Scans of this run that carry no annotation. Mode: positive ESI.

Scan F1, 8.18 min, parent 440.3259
> 50 %: 440.326
15–50 %: 158.034
≤ 15 %: 90.977 95.085 107.086 158.965

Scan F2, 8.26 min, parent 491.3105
> 50 %: 491.312
15–50 %: 341.244
≤ 15 %: 85.062 90.977 118.090 247.242

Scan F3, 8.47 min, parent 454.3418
> 50 %: 454.342
15–50 %: 172.050
≤ 15 %: 99.852 173.053 182.895 213.089 249.775 305.281 394.973

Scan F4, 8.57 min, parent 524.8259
> 50 %: 184.889 252.876
15–50 %: 320.865
≤ 15 %: 171.129 172.123 208.166 404.064

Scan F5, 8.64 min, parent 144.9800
> 50 %: 121.966
15–50 %: 62.930
≤ 15 %: 103.956 144.982

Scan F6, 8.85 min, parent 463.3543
> 50 %: 463.355
≤ 15 %: 64.978 90.977 230.759 311.234 431.893

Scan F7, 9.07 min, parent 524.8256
> 50 %: 184.889 252.877
15–50 %: 320.862
≤ 15 %: 318.800

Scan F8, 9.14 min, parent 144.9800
> 50 %: 121.966
15–50 %: 62.930
≤ 15 %: 103.956 144.982

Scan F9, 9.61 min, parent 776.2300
> 50 %: 73.047 91.057 285.010 299.061 355.070
15–50 %: 149.045 167.056 223.064 225.044 359.029 371.102 429.090
≤ 15 %: 239.096 268.979 281.052 300.063 356.072 373.083

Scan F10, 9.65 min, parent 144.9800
> 50 %: 121.966
15–50 %: 62.930
≤ 15 %: 103.956 144.982

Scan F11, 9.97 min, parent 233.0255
> 50 %: 87.977 104.008
15–50 %: 147.014
≤ 15 %: 50.072 105.004 107.851 141.843 187.112 199.838

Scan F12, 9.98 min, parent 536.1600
> 50 %: 299.062
15–50 %: 91.058 149.045 167.056
≤ 15 %: 73.047 195.971 223.065 225.043 239.095 263.959 281.051 283.032 300.062 331.946 344.977 359.030 415.037

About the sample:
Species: Rattus norvegicus
Acquired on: Q Exactive
Preparation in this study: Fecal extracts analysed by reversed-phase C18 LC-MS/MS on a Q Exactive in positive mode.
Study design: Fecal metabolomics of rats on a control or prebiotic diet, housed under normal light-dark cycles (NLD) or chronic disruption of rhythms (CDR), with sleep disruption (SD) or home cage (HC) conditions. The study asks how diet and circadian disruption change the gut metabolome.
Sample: treatment: prebiotic diet; setting: chronic disruption of rhythms; material: feces
Dataset: ONR Primary - Rat - fecal
